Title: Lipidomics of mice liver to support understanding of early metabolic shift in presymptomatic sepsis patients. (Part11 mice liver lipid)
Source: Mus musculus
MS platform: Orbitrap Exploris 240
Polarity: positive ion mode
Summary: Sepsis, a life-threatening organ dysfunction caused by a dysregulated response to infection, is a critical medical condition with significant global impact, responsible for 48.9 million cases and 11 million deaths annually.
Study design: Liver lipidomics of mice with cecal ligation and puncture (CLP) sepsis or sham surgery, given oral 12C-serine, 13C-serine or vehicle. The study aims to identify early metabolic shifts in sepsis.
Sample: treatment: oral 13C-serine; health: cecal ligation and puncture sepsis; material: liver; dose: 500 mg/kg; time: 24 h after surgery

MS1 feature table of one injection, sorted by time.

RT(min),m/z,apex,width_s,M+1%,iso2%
3.93,596.488,1.3e5,4,35,-
3.95,688.161,5.6e5,5,62,47
3.99,840.570,1.2e5,13,-,-
4.01,350.254,1.2e5,55,-,-
4.02,371.240,2.7e5,5,19,-
4.02,236.168,1.5e5,7,-,-
4.03,586.439,3.0e5,4,35,-
4.03,513.349,2.2e5,4,41,-
4.03,732.221,1.5e5,4,63,46
4.05,836.544,9.7e5,5,51,-
4.05,819.517,1.9e5,5,52,-
4.05,841.499,1.7e5,5,53,-
4.06,398.399,1.3e5,5,34,-
4.09,814.559,1.7e5,7,56,-
4.11,667.177,6.5e5,5,56,43
4.11,606.476,3.0e5,5,37,-
4.11,730.245,2.2e5,5,64,46
4.12,312.326,3.3e5,4,21,-
4.12,595.137,1.7e5,3,-,-
4.13,568.458,2.0e5,4,42,-
4.13,624.519,1.5e5,4,47,-
4.14,759.569,1.6e5,32,-,-
4.14,797.929,1.3e5,38,-,-
4.15,624.255,7.0e5,3,47,38
4.15,638.271,1.5e5,4,57,30
4.15,740.557,1.3e5,20,-,-
4.16,503.887,1.0e6,5,70,-
4.17,1006.770,2.5e5,4,56,20
4.17,336.260,1.3e5,4,52,-
4.19,642.211,1.4e5,4,-,-
4.25,730.245,1.4e5,5,-,-
4.27,812.544,1.4e5,5,47,-
4.28,838.559,1.8e5,9,58,-
4.33,886.559,1.2e5,5,54,-
4.34,670.468,4.8e5,5,46,11
4.35,726.530,5.8e5,4,50,16
4.35,698.498,2.1e5,5,46,-
4.35,822.564,1.7e5,7,51,22
4.35,576.465,1.4e5,5,38,-
4.38,783.110,1.8e5,5,66,50
